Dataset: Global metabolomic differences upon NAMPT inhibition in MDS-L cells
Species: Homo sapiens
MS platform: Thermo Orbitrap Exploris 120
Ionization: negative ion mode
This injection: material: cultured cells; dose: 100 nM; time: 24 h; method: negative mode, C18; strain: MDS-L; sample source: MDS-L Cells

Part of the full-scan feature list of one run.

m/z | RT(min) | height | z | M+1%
325.184 | 3.81 | 1.6e5 | - | -
236.916 | 3.81 | 1.3e5 | - | -
316.890 | 3.81 | 1.1e5 | - | -
119.035 | 3.81 | 1.1e5 | - | -
285.207 | 3.81 | 1.0e5 | - | -
156.997 | 3.81 | 9.5e4 | - | -
165.019 | 3.81 | 9.1e4 | - | -
346.056 | 3.81 | 7.1e4 | - | -
290.903 | 3.81 | 6.9e4 | - | -
147.030 | 3.81 | 6.5e4 | - | -
215.165 | 3.81 | 6.3e4 | - | -
98.956 | 3.81 | 5.1e4 | - | -
238.892 | 3.81 | 4.5e4 | - | -
241.145 | 3.81 | 4.4e4 | - | -
163.942 | 3.81 | 4.1e4 | - | -
299.186 | 3.81 | 3.9e4 | - | -
144.977 | 3.81 | 3.8e4 | - | -
88.040 | 3.81 | 3.8e4 | - | -
96.976 | 3.81 | 1.6e5 | - | -
227.165 | 3.81 | 8.7e4 | - | -
283.192 | 3.81 | 5.3e4 | - | -
164.889 | 3.81 | 5.0e4 | - | -
219.864 | 3.81 | 4.5e4 | - | -
293.180 | 3.81 | 4.5e4 | - | -
229.181 | 3.81 | 4.3e4 | - | -
161.890 | 3.81 | 4.3e4 | - | -
216.909 | 3.81 | 4.2e4 | - | -
142.981 | 3.81 | 4.1e4 | - | -
164.072 | 3.81 | 3.5e4 | - | -
353.200 | 3.81 | 3.2e4 | - | -
158.891 | 3.81 | 3.0e4 | - | -
116.934 | 3.82 | 2.7e5 | - | -
313.239 | 3.82 | 9.1e4 | - | -
202.987 | 3.82 | 7.7e4 | - | -
143.108 | 3.82 | 7.4e4 | - | -
243.197 | 3.82 | 6.9e4 | - | -
215.056 | 3.82 | 4.4e4 | - | -
206.906 | 3.82 | 4.0e4 | - | -
233.103 | 3.82 | 3.3e4 | - | -
132.929 | 3.82 | 2.9e5 | - | -
157.123 | 3.82 | 2.6e5 | - | -
217.003 | 3.82 | 1.8e5 | - | -
204.904 | 3.82 | 9.4e4 | - | -
327.254 | 3.82 | 9.2e4 | - | -
146.926 | 3.82 | 8.5e4 | - | -
202.903 | 3.82 | 6.7e4 | - | -
882.778 | 3.82 | 6.6e4 | - | -
241.181 | 3.82 | 6.4e4 | - | -
311.223 | 3.82 | 4.8e4 | - | -
339.200 | 3.82 | 4.3e4 | - | -
838.737 | 3.82 | 3.4e4 | - | -
329.233 | 3.82 | 2.8e4 | - | -
160.893 | 3.82 | 3.5e5 | - | -
158.893 | 3.82 | 2.0e5 | - | -
882.567 | 3.82 | 5.0e4 | - | -
426.022 | 3.82 | 4.1e4 | - | -
203.905 | 3.82 | 3.3e4 | - | -
303.109 | 3.82 | 3.0e4 | - | -
240.871 | 3.83 | 3.8e5 | - | -
159.894 | 3.83 | 3.3e5 | - | -
171.139 | 3.83 | 3.0e5 | - | -
164.896 | 3.83 | 1.9e5 | - | -
255.197 | 3.83 | 1.2e5 | - | -
88.988 | 3.83 | 9.8e4 | - | -
198.905 | 3.83 | 5.0e4 | - | -
222.125 | 3.83 | 3.2e4 | - | -
200.904 | 3.83 | 3.2e4 | - | -
156.895 | 3.83 | 2.8e5 | - | -
237.871 | 3.83 | 2.3e5 | - | -
234.872 | 3.83 | 2.2e5 | - | -
161.894 | 3.83 | 2.0e5 | - | -
239.871 | 3.83 | 1.5e5 | - | -
242.873 | 3.83 | 1.5e5 | - | -
585.365 | 3.83 | 5.0e4 | - | -
175.080 | 3.83 | 3.0e4 | - | -
238.870 | 3.84 | 2.7e5 | - | -
236.870 | 3.84 | 1.5e5 | - | -
271.228 | 3.84 | 1.3e5 | - | -
240.077 | 3.84 | 9.2e4 | - | -
369.301 | 3.84 | 4.9e4 | - | -
334.797 | 3.84 | 1.3e5 | 1 | 18
339.796 | 3.84 | 1.1e5 | - | -
185.155 | 3.84 | 6.7e4 | - | -
383.317 | 3.84 | 5.3e4 | - | -
262.819 | 3.84 | 2.9e4 | - | -
269.212 | 3.85 | 1.7e5 | 1 | 20
338.795 | 3.85 | 1.7e5 | - | -
337.797 | 3.85 | 1.6e5 | - | -
299.044 | 3.85 | 5.7e4 | - | -
238.901 | 3.85 | 3.5e4 | - | -
274.872 | 3.85 | 3.3e4 | - | -
340.796 | 3.85 | 2.4e5 | 1 | 18
196.895 | 3.86 | 3.8e5 | - | -
174.947 | 3.86 | 1.2e5 | - | -
244.095 | 3.86 | 4.3e4 | - | -
253.217 | 3.86 | 3.0e4 | - | -
216.928 | 3.87 | 8.2e4 | - | -
282.958 | 3.87 | 7.8e4 | - | -
66.018 | 3.87 | 2.9e4 | - | -
78.959 | 3.87 | 2.4e5 | - | -
